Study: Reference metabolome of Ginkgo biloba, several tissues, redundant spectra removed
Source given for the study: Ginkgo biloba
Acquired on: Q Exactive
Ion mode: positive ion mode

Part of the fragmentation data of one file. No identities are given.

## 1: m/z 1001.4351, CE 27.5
287.102[100]; 261.087[77]; 424.186[33]; 398.170[24]; 593.296[24]; 243.112[10]; 575.288[10]; 228.089[8]; 259.107[7]; 217.098[6]; 215.118[5]; 233.093[4]; 408.191[4]; 202.074[4]; 227.082[4]; 288.106[3]; 563.287[2]; 438.203[2]

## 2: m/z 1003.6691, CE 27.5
1003.672[100]; 615.424[23]; 227.816[12]; 351.212[12]; 510.300[10]; 251.046[9]; 86.903[9]

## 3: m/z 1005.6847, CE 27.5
1005.682[100]; 617.439[14]; 813.941[9]; 543.401[9]; 412.349[8]; 365.227[7]; 300.248[7]; 319.822[7]; 675.502[7]; 168.001[7]; 274.820[7]; 91.973[6]; 141.880[6]

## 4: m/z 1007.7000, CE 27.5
1007.698[100]; 561.409[5]; 887.664[5]; 95.086[4]; 81.071[4]; 291.195[3]; 872.672[3]; 757.768[3]; 382.338[2]; 436.839[2]; 215.766[2]; 79.055[2]; 226.982[2]; 93.071[2]; 105.071[2]; 72.921[2]; 74.078[2]

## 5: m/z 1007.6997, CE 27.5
1007.703[100]; 617.436[10]; 81.070[5]; 974.171[5]; 95.086[5]; 359.051[5]; 677.457[5]; 333.737[4]; 201.166[4]; 353.229[4]

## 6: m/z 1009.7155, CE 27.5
1009.716[100]; 293.209[14]; 619.448[14]; 353.229[8]; 137.972[7]; 95.086[7]; 629.032[7]; 450.463[6]; 74.873[5]

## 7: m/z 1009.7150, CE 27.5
1009.716[100]; 619.454[11]; 563.427[10]; 930.688[7]; 81.071[7]; 966.517[7]; 673.811[7]; 832.027[7]; 568.825[6]; 474.412[6]; 95.086[5]; 121.867[5]

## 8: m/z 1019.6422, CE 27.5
1019.642[100]; 790.617[2]; 481.442[2]; 925.669[2]; 411.080[2]; 501.300[2]; 347.144[2]; 494.183[2]

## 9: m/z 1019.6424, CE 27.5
1019.646[100]; 563.811[6]; 842.850[6]; 150.196[5]; 165.060[5]; 458.030[5]; 416.403[5]; 202.068[5]; 216.906[4]; 77.055[4]; 88.069[4]

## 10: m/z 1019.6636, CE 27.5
1019.661[100]; 631.421[12]; 81.070[9]; 756.227[8]; 934.745[7]; 307.188[7]; 944.739[7]; 591.788[6]; 149.124[6]; 95.086[5]

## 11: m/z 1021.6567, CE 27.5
1021.658[100]; 756.284[8]; 380.327[8]; 88.023[5]

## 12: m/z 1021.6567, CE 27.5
1021.658[100]; 756.284[8]; 380.327[8]; 88.023[5]

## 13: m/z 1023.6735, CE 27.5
1023.674[100]; 783.809[10]; 111.932[9]; 426.097[9]; 102.981[8]

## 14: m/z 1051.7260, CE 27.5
1051.726[100]; 545.420[8]; 601.447[5]; 871.664[3]; 81.071[3]; 850.143[3]; 95.086[2]; 639.928[2]; 931.673[2]; 385.944[2]; 545.494[2]; 823.011[2]; 187.887[2]; 93.071[2]

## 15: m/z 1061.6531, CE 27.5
1061.653[100]; 231.256[4]; 149.040[4]; 317.810[4]; 465.721[4]; 396.391[3]

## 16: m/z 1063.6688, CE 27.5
1063.668[100]; 378.482[5]; 469.267[5]; 224.036[5]; 125.455[5]; 169.416[4]; 83.826[4]

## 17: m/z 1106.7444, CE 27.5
1106.744[100]; 600.475[10]; 332.195[9]; 271.713[8]; 784.576[8]; 215.790[7]; 734.530[7]

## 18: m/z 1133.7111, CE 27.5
1133.708[100]; 525.397[12]; 849.623[12]; 95.086[8]; 969.648[8]; 374.033[7]; 419.387[7]; 81.070[6]; 111.977[6]; 111.139[5]; 93.996[5]

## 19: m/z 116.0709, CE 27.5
70.066[100]; 116.071[16]

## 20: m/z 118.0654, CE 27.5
72.081[100]; 118.065[33]; 55.055[7]; 91.055[6]; 100.025[2]; 95.050[2]; 70.066[1]; 56.966[1]

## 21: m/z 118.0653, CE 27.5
72.081[100]; 118.065[6]; 95.050[5]; 55.055[2]; 70.066[1]

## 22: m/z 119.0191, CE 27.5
101.026[100]; 119.019[76]; 83.015[33]; 100.025[17]; 59.999[9]; 78.010[5]; 102.022[5]; 82.014[5]; 84.012[5]; 78.083[3]

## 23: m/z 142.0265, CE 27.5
119.019[100]; 70.066[57]; 96.081[55]; 137.030[33]; 78.015[32]; 100.040[30]

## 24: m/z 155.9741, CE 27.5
114.091[100]; 110.072[17]; 115.095[16]; 119.977[10]

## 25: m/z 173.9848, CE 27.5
128.072[100]; 75.054[81]; 70.065[78]; 53.051[56]

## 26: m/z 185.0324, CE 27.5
88.900[100]; 127.567[85]; 105.751[83]; 115.147[81]; 104.612[81]; 80.285[73]; 52.951[70]; 88.828[69]; 89.588[67]; 51.235[65]

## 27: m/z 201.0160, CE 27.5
72.081[100]; 70.066[98]; 58.066[48]

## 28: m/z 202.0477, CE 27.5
81.034[100]; 182.208[90]; 115.841[88]; 70.970[71]

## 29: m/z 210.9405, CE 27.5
210.941[100]; 181.105[82]; 181.357[81]; 125.740[76]; 166.380[76]; 157.319[75]; 156.658[70]; 86.606[66]; 60.010[64]; 50.672[62]; 73.172[60]

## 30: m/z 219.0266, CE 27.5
219.026[100]; 148.489[53]; 80.672[48]; 120.527[44]; 134.489[43]; 73.751[43]; 104.707[41]; 67.785[39]
